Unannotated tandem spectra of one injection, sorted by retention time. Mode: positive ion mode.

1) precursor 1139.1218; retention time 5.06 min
640.3766 = 1000, 392.1978 = 953, 491.2690 = 673, 323.1764 = 671, 173.1308 = 556, 410.2106 = 556, 201.1270 = 474, 120.0814 = 397, 840.4935 = 360, 641.3765 = 311, 509.2787 = 299, 219.1361 = 241, 526.2808 = 238, 302.1764 = 235, 395.2353 = 233, 296.1646 = 229, 622.3588 = 220, 743.4284 = 199

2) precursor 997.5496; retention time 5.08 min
475.2289 = 1000, 583.3314 = 820, 227.1057 = 691, 326.1745 = 545, 453.2501 = 396, 340.1671 = 393, 365.2220 = 383, 455.2708 = 336, 299.1376 = 311, 249.1283 = 301, 281.1285 = 282, 584.3365 = 282, 638.3580 = 281, 476.2318 = 274, 609.3469 = 230, 199.1108 = 211, 342.1855 = 206, 296.2007 = 203

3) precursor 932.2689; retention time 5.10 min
583.3310 = 1000, 340.1663 = 892, 475.2298 = 884, 227.1057 = 771, 326.1759 = 495, 818.9439 = 397, 818.4446 = 371, 226.1223 = 352, 584.3329 = 339, 638.3594 = 334, 453.2528 = 322, 455.2705 = 315, 772.4145 = 306, 342.1843 = 301, 476.2300 = 265, 249.1312 = 262, 809.4287 = 239, 312.1720 = 234

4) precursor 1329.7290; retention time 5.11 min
475.2293 = 1000, 583.3312 = 716, 1057.5531 = 531, 326.1764 = 346, 227.1056 = 308, 1058.5579 = 278, 1032.6259 = 259, 476.2325 = 234, 584.3347 = 224, 638.3572 = 217, 1033.6289 = 163, 455.2714 = 153, 340.1671 = 145, 1059.5576 = 113, 603.2885 = 109, 453.2519 = 107, 371.1657 = 105, 365.2238 = 104

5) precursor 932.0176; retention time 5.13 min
583.3315 = 1000, 475.2271 = 937, 227.1062 = 920, 340.1654 = 876, 326.1764 = 778, 818.9424 = 450, 226.1214 = 447, 818.4448 = 426, 638.3608 = 418, 455.2726 = 414, 342.1848 = 402, 120.0822 = 363, 584.3377 = 357, 772.4102 = 331, 453.2531 = 329, 819.4391 = 301, 809.4302 = 289, 86.0972 = 289

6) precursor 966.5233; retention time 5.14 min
340.1660 = 1000, 227.1065 = 790, 475.2292 = 714, 263.1438 = 562, 217.1364 = 551, 235.1467 = 516, 226.1215 = 495, 326.1736 = 481, 583.3323 = 469, 245.1313 = 436, 365.2245 = 430, 453.2528 = 423, 136.0777 = 382, 609.3472 = 339, 360.1981 = 334, 710.0507 = 329, 337.2281 = 312, 871.4825 = 296

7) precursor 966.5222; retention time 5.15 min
340.1669 = 1000, 227.1060 = 767, 475.2283 = 699, 235.1474 = 540, 226.1220 = 479, 326.1749 = 465, 245.1315 = 435, 365.2233 = 433, 217.1366 = 427, 583.3322 = 421, 263.1430 = 419, 453.2535 = 408, 136.0774 = 372, 120.0818 = 333, 609.3490 = 319, 337.2276 = 302, 86.0976 = 290, 871.4848 = 286

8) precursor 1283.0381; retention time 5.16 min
475.2283 = 1000, 583.3316 = 415, 326.1757 = 316, 1057.5559 = 301, 227.1056 = 286, 476.2315 = 247, 638.3582 = 215, 1058.5562 = 168, 584.3350 = 153, 1032.6237 = 150, 1056.5813 = 137, 340.1667 = 125, 1056.0797 = 114, 871.4821 = 113, 455.2708 = 104, 867.9797 = 102, 1057.0842 = 99, 868.4786 = 98

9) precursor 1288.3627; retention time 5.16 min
475.2282 = 1000, 227.1062 = 374, 326.1747 = 374, 583.3307 = 332, 1288.3698 = 273, 476.2299 = 252, 1057.5551 = 245, 360.1957 = 175, 638.3578 = 169, 263.1437 = 158, 340.1660 = 157, 245.1316 = 157, 584.3340 = 138, 217.1371 = 135, 365.2219 = 135, 603.2885 = 134, 455.2707 = 122, 507.2636 = 109

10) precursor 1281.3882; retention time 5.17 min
475.2287 = 1000, 583.3324 = 495, 227.1051 = 353, 326.1752 = 353, 476.2301 = 302, 1057.5557 = 290, 638.3591 = 256, 584.3364 = 221, 340.1661 = 185, 1058.5601 = 172, 1056.5820 = 150, 1056.0820 = 148, 1032.6257 = 146, 455.2708 = 125, 457.2713 = 119, 867.9778 = 114, 1033.6292 = 109, 871.4849 = 107

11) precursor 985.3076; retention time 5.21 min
475.2285 = 1000, 583.3316 = 899, 227.1064 = 763, 326.1751 = 596, 340.1668 = 569, 638.3582 = 374, 584.3347 = 358, 453.2528 = 332, 249.1308 = 314, 455.2727 = 314, 476.2320 = 306, 213.1626 = 298, 226.1216 = 290, 342.1867 = 289, 620.3542 = 253, 908.4999 = 250, 365.2231 = 247, 933.5513 = 233

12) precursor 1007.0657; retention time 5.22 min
583.3342 = 1000, 475.2290 = 993, 227.1062 = 816, 300.1963 = 730, 340.1667 = 570, 326.1764 = 517, 201.1270 = 424, 453.2540 = 411, 638.3591 = 404, 584.3358 = 336, 455.2717 = 333, 342.1854 = 325, 249.1301 = 261, 476.2309 = 256, 226.1224 = 255, 463.2635 = 229, 120.0820 = 222, 457.2722 = 219

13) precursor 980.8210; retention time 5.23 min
583.3304 = 1000, 457.2708 = 695, 227.1050 = 687, 340.1658 = 609, 326.1760 = 575, 453.2504 = 427, 638.3555 = 386, 584.3324 = 374, 342.1876 = 311, 475.2288 = 307, 226.1204 = 305, 455.2723 = 300, 908.4984 = 279, 809.4357 = 256, 620.3499 = 255, 609.3485 = 255, 296.2017 = 245, 376.2291 = 242

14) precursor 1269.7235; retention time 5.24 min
457.2713 = 1000, 583.3312 = 579, 326.1758 = 528, 227.1064 = 396, 638.3607 = 351, 1039.5968 = 314, 584.3333 = 242, 1032.6240 = 232, 475.2300 = 196, 1040.5995 = 187, 458.2749 = 187, 342.1862 = 151, 340.1684 = 143, 1033.6294 = 141, 455.2689 = 125, 871.4816 = 120, 639.3602 = 115, 537.3096 = 109

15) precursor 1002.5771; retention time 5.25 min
457.2722 = 1000, 583.3319 = 984, 227.1056 = 916, 326.1747 = 837, 300.1959 = 614, 340.1666 = 569, 120.0826 = 521, 453.2527 = 479, 638.3578 = 436, 201.1251 = 409, 584.3316 = 393, 226.1212 = 385, 475.2303 = 358, 342.1864 = 343, 455.2726 = 329, 809.4343 = 308, 458.2760 = 306, 231.1741 = 297

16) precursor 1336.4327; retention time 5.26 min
457.2715 = 1000, 583.3312 = 805, 326.1746 = 396, 227.1054 = 394, 1039.5983 = 382, 1032.6259 = 294, 584.3353 = 279, 1040.6008 = 266, 638.3584 = 256, 458.2738 = 233, 475.2288 = 161, 455.2713 = 158, 340.1668 = 155, 1033.6235 = 152, 585.3326 = 143, 300.1973 = 140, 395.2714 = 110, 463.2622 = 105

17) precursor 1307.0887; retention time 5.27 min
457.2718 = 1000, 583.3318 = 779, 227.1055 = 498, 326.1748 = 375, 1039.5999 = 359, 638.3586 = 318, 1032.6257 = 303, 475.2287 = 247, 584.3336 = 225, 458.2738 = 224, 1040.6013 = 211, 455.2698 = 168, 409.2503 = 159, 340.1671 = 158, 1033.6240 = 156, 925.0223 = 153, 984.5698 = 143, 620.3536 = 132

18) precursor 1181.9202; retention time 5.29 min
187.1463 = 1000, 120.0822 = 480, 231.1729 = 393, 215.1424 = 378, 1151.7091 = 349, 730.9628 = 303, 1014.2158 = 295, 731.4641 = 287, 86.0972 = 264, 136.0774 = 251, 526.2742 = 248, 1014.5549 = 241, 441.3125 = 238, 1152.7067 = 235, 169.1354 = 226, 197.1314 = 200, 183.1509 = 168, 211.1463 = 166

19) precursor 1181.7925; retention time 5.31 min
187.1464 = 1000, 120.0823 = 487, 231.1738 = 436, 215.1423 = 411, 136.0771 = 358, 1151.7065 = 343, 441.3137 = 320, 731.4664 = 313, 86.0982 = 295, 169.1358 = 265, 1014.2206 = 250, 730.9619 = 244, 197.1301 = 244, 1152.7137 = 241, 183.1519 = 213, 1014.5544 = 213, 395.2315 = 203, 1094.6868 = 186

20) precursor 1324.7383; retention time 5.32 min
622.2968 = 1000, 583.3297 = 914, 326.1759 = 803, 1204.6243 = 545, 638.3622 = 488, 1032.6212 = 425, 584.3331 = 373, 227.1049 = 332, 623.2970 = 311, 1205.6271 = 303, 871.4805 = 223, 455.2678 = 211, 1033.6250 = 192, 340.1657 = 186, 297.1325 = 184, 1282.7101 = 179, 409.2474 = 175, 639.3593 = 171

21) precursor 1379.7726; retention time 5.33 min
475.2280 = 1000, 411.2288 = 605, 583.3299 = 593, 574.2953 = 590, 1057.5536 = 550, 326.1755 = 350, 1058.5590 = 343, 1032.6224 = 301, 584.3357 = 272, 227.1057 = 245, 476.2305 = 240, 609.3478 = 235, 638.3591 = 224, 1033.6194 = 212, 575.2950 = 211, 383.2337 = 188, 818.4258 = 171, 412.2317 = 156

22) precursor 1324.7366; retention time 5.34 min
622.2986 = 1000, 583.3304 = 921, 1204.6226 = 586, 326.1754 = 581, 1032.6248 = 519, 638.3577 = 470, 227.1070 = 439, 584.3353 = 345, 623.3035 = 307, 1205.6217 = 305, 1033.6307 = 294, 409.2488 = 245, 457.2150 = 229, 455.2738 = 210, 297.1312 = 180, 395.2664 = 176, 639.3659 = 175, 308.2007 = 171

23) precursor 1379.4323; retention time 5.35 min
475.2273 = 1000, 583.3322 = 636, 1057.5488 = 457, 411.2290 = 457, 574.2950 = 453, 326.1750 = 339, 638.3597 = 322, 1032.6194 = 298, 227.1055 = 272, 1058.5598 = 246, 476.2325 = 222, 584.3361 = 209, 1033.6255 = 197, 609.3486 = 196, 383.2335 = 181, 639.3603 = 178, 1059.5518 = 173, 818.4217 = 161

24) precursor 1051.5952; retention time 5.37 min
187.1463 = 1000, 120.0821 = 550, 215.1418 = 368, 136.0771 = 271, 86.0972 = 228, 231.1728 = 215, 183.1513 = 175, 169.1358 = 160, 211.1466 = 141, 395.2360 = 139, 70.0662 = 137, 296.1647 = 135, 441.3130 = 125, 101.0714 = 115, 197.1316 = 112, 730.9660 = 108, 278.1545 = 102, 129.1035 = 99

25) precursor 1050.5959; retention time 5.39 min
187.1464 = 1000, 120.0816 = 595, 215.1417 = 391, 86.0980 = 257, 136.0770 = 255, 231.1727 = 246, 169.1360 = 190, 197.1315 = 158, 258.1112 = 143, 278.1537 = 141, 296.1653 = 139, 226.1212 = 134, 188.1502 = 133, 183.1507 = 128, 395.2331 = 126, 526.2764 = 125, 615.8814 = 122, 211.1460 = 120

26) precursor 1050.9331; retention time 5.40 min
187.1463 = 1000, 120.0820 = 621, 215.1418 = 375, 231.1732 = 239, 86.0968 = 229, 136.0776 = 227, 169.1365 = 222, 278.1534 = 172, 197.1298 = 160, 211.1462 = 157, 395.2323 = 156, 730.9629 = 139, 70.0662 = 138, 367.2381 = 133, 188.1500 = 130, 441.3116 = 125, 292.1343 = 122, 731.4704 = 122

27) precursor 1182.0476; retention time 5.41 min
187.1461 = 1000, 120.0819 = 458, 231.1731 = 406, 1151.7107 = 354, 215.1422 = 337, 136.0773 = 296, 86.0976 = 283, 730.9637 = 280, 441.3122 = 274, 169.1352 = 272, 1014.2208 = 263, 1014.5535 = 262, 731.4620 = 252, 292.1319 = 221, 1013.8843 = 200, 197.1322 = 189, 211.1483 = 187, 395.2350 = 181

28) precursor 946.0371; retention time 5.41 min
187.1458 = 1000, 120.0819 = 602, 215.1407 = 298, 86.0973 = 227, 169.1358 = 181, 136.0766 = 181, 231.1738 = 173, 395.2337 = 155, 226.1208 = 154, 278.1523 = 149, 296.1648 = 131, 211.1466 = 129, 104.0540 = 126, 183.1509 = 115, 197.1304 = 100, 188.1490 = 97, 258.1115 = 95, 526.2811 = 95

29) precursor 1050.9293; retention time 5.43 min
187.1462 = 1000, 120.0819 = 544, 215.1422 = 394, 136.0769 = 250, 231.1731 = 224, 169.1354 = 189, 86.0972 = 175, 197.1295 = 159, 292.1327 = 158, 101.0718 = 147, 226.1221 = 144, 70.0660 = 135, 296.1641 = 134, 183.1511 = 126, 104.0541 = 123, 258.1101 = 114, 367.2379 = 110, 395.2327 = 106

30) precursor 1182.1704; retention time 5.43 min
187.1460 = 1000, 120.0816 = 400, 215.1422 = 361, 231.1730 = 351, 136.0775 = 349, 1151.7083 = 293, 730.9628 = 272, 86.0978 = 265, 169.1355 = 256, 441.3149 = 240, 1014.2186 = 229, 731.4645 = 217, 211.1463 = 197, 395.2348 = 196, 1014.5536 = 179, 197.1311 = 177, 1094.6824 = 153, 1013.8823 = 147

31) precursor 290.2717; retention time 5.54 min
242.2509 = 1000, 290.2720 = 372, 243.2548 = 192, 88.0771 = 138, 118.0859 = 67, 272.2606 = 53, 122.0821 = 38, 149.0159 = 31, 210.2222 = 23

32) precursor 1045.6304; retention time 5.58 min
1045.6320 = 1000, 292.1317 = 309, 421.1778 = 294, 187.1465 = 273, 136.0770 = 264, 120.0816 = 247, 326.2488 = 226, 169.1348 = 225, 258.1116 = 208, 988.5902 = 207, 211.1462 = 202, 324.2325 = 200, 213.1631 = 198, 989.0896 = 183, 86.0975 = 182, 989.5897 = 171, 310.2168 = 169, 721.9562 = 156

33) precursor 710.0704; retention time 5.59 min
710.0730 = 1000, 70.0648 = 95, 86.0990 = 66, 701.3943 = 55, 635.0378 = 51, 657.7408 = 49, 677.0594 = 46, 700.4017 = 45, 704.3907 = 43, 112.0891 = 42, 563.9756 = 41, 365.2176 = 39, 672.3777 = 38, 155.0858 = 36, 705.3915 = 36, 695.0756 = 35

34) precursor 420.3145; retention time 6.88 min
120.0817 = 1000, 166.0890 = 490, 149.0603 = 103, 121.0825 = 99, 167.0893 = 80, 131.0516 = 75, 81.0707 = 52

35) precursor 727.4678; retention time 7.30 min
727.4678 = 1000, 184.0766 = 57

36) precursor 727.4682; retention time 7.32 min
727.4677 = 1000, 184.0727 = 35

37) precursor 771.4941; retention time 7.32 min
771.4941 = 1000, 184.0723 = 32

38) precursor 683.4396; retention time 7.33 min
683.4398 = 1000, 683.2447 = 15

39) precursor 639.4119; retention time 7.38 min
639.4136 = 1000, 357.2350 = 287, 375.2442 = 178, 339.2230 = 149, 345.2454 = 70, 358.2402 = 60, 376.2466 = 54, 247.2020 = 31

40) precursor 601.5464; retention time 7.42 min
283.2662 = 1000, 265.2555 = 757, 247.2445 = 440, 284.2700 = 222, 167.1450 = 156, 266.2598 = 152, 149.1331 = 137, 181.1600 = 134, 153.1292 = 117, 248.2489 = 113, 157.1239 = 104, 139.1133 = 102, 195.1754 = 101, 135.1185 = 93, 163.1495 = 93, 199.1715 = 86, 185.1545 = 83, 213.1873 = 79

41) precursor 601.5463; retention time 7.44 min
133.0881 = 1000, 415.2556 = 477, 283.2635 = 318, 221.1421 = 219, 177.1127 = 208, 89.0603 = 190, 266.2617 = 190, 327.2031 = 157, 265.2551 = 150, 178.1182 = 137

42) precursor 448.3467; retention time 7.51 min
120.0817 = 1000, 166.0877 = 847, 167.0909 = 114, 121.0858 = 76, 149.0610 = 69, 103.0558 = 67, 135.1185 = 50, 265.2535 = 31, 430.3328 = 26, 107.0501 = 22, 95.0875 = 22, 109.1027 = 22

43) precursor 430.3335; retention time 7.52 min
120.0812 = 1000, 166.0874 = 266, 413.2735 = 152

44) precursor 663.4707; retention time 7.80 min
663.4713 = 1000, 622.0307 = 17, 133.0875 = 16

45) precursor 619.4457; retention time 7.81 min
540.0111 = 1000, 619.4448 = 517, 477.9930 = 396, 558.0208 = 339, 475.9983 = 214, 393.9742 = 183, 455.9905 = 176, 415.9755 = 144, 413.9820 = 139, 351.9630 = 86, 541.0134 = 81, 331.9559 = 68, 289.9440 = 53, 457.9857 = 47, 353.9579 = 46, 395.9701 = 44, 290.9303 = 40, 291.9420 = 35

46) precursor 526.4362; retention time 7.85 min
133.0864 = 1000, 327.2044 = 571, 89.0606 = 547, 177.1127 = 276, 283.1758 = 203, 134.0909 = 134, 328.2134 = 82, 523.6057 = 74, 221.1463 = 64

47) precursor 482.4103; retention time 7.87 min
133.0878 = 1000, 89.0604 = 830, 283.1807 = 414, 177.1151 = 393, 195.1248 = 196, 284.1837 = 166, 480.3974 = 141

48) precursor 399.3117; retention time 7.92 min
399.3129 = 1000, 175.0182 = 154, 231.0825 = 107, 337.2084 = 85, 115.9652 = 44, 331.2119 = 37, 247.9324 = 31, 379.3114 = 30

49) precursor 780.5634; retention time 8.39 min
184.0751 = 1000, 780.5590 = 198, 146.9839 = 158, 721.4875 = 138, 597.4932 = 122, 575.5049 = 86, 598.4955 = 63, 185.0808 = 52, 722.4854 = 48, 86.0980 = 38, 388.2935 = 25, 599.4970 = 25, 576.5228 = 23, 239.2421 = 21, 389.3033 = 20, 387.2983 = 20, 392.2912 = 20

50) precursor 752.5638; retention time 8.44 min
184.0756 = 1000, 361.2757 = 408, 577.5242 = 149, 362.2790 = 126, 392.2984 = 99, 613.5632 = 75, 135.1180 = 61, 389.3012 = 60, 203.1861 = 57, 109.1023 = 54, 86.1014 = 47, 390.3173 = 45, 749.5472 = 43, 269.2306 = 42, 612.5404 = 41

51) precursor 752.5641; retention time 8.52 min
184.0741 = 1000, 361.2778 = 395, 389.3072 = 132, 578.5295 = 121, 392.2906 = 104, 362.2832 = 93, 577.5313 = 92, 611.5367 = 86, 307.3051 = 73, 85.1039 = 72, 124.9979 = 67, 613.5588 = 66, 752.5663 = 64, 330.2769 = 59, 614.5682 = 57, 203.1836 = 52, 269.2294 = 52, 393.3016 = 52

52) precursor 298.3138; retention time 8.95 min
298.3120 = 1000, 256.2666 = 331, 102.0903 = 67, 257.2681 = 66, 116.1101 = 55

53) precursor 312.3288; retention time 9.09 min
312.3287 = 1000, 88.0763 = 137, 310.3096 = 18

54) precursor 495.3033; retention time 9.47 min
495.3041 = 1000, 492.5521 = 32, 184.8919 = 16, 381.8078 = 10

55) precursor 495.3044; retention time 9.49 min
495.3048 = 1000, 492.5549 = 93, 493.5584 = 59, 184.8911 = 57, 336.8045 = 41

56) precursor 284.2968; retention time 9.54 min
284.2960 = 1000, 266.2856 = 147, 84.0827 = 135, 83.0868 = 94, 210.8850 = 84, 238.8797 = 67, 228.8924 = 65, 116.9704 = 57, 246.9017 = 55, 115.9646 = 47, 233.9029 = 45, 70.0655 = 42, 220.8760 = 40

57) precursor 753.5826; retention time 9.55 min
184.0752 = 1000, 361.2749 = 278, 694.5189 = 272, 570.5294 = 244, 613.5579 = 226, 753.5916 = 182, 571.5209 = 140, 707.5029 = 119, 695.5219 = 117, 307.3033 = 108, 614.5579 = 86, 392.2963 = 76, 750.5367 = 76, 362.2832 = 75, 146.9859 = 73, 125.0012 = 70, 751.5449 = 65, 164.0074 = 57

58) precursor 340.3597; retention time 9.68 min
340.3597 = 1000, 88.0760 = 111, 338.3423 = 55, 135.1164 = 15, 184.8855 = 12

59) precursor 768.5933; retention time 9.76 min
184.0742 = 1000, 707.5014 = 111, 766.5779 = 109, 768.5933 = 99, 146.9827 = 70, 708.5107 = 56, 185.0784 = 42, 195.0087 = 23, 765.5773 = 21, 561.5223 = 21, 562.5399 = 20

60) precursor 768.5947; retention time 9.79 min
184.0743 = 1000, 707.5041 = 176, 766.5733 = 102, 708.5043 = 79, 146.9824 = 71, 768.5865 = 67, 185.0773 = 67, 561.5323 = 56, 86.0967 = 38, 765.5657 = 34, 577.5219 = 27, 583.5132 = 27, 85.1022 = 21

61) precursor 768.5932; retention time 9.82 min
184.0744 = 1000, 707.5027 = 190, 766.5754 = 186, 768.5945 = 105, 146.9814 = 100, 708.5131 = 75, 185.0762 = 65, 561.5350 = 33, 583.5131 = 30, 86.0981 = 24, 124.9996 = 23, 195.0050 = 23, 709.5092 = 23

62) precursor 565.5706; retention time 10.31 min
310.3125 = 1000, 282.2808 = 994, 299.3076 = 313, 327.3384 = 282, 311.3157 = 208, 283.2842 = 176, 281.2971 = 155, 309.3281 = 153, 565.5699 = 107, 328.3416 = 81, 300.3101 = 48

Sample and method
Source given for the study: food metagenome
Acquired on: maXis
Preparation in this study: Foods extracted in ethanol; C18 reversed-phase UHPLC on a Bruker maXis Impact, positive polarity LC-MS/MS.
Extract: ethanol
Method: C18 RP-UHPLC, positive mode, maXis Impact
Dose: 10x dilution
Material: food
Title: FOOD Project - Plate 1
Keywords: Global FoodOmics, plate_1, simple and complex
Accession: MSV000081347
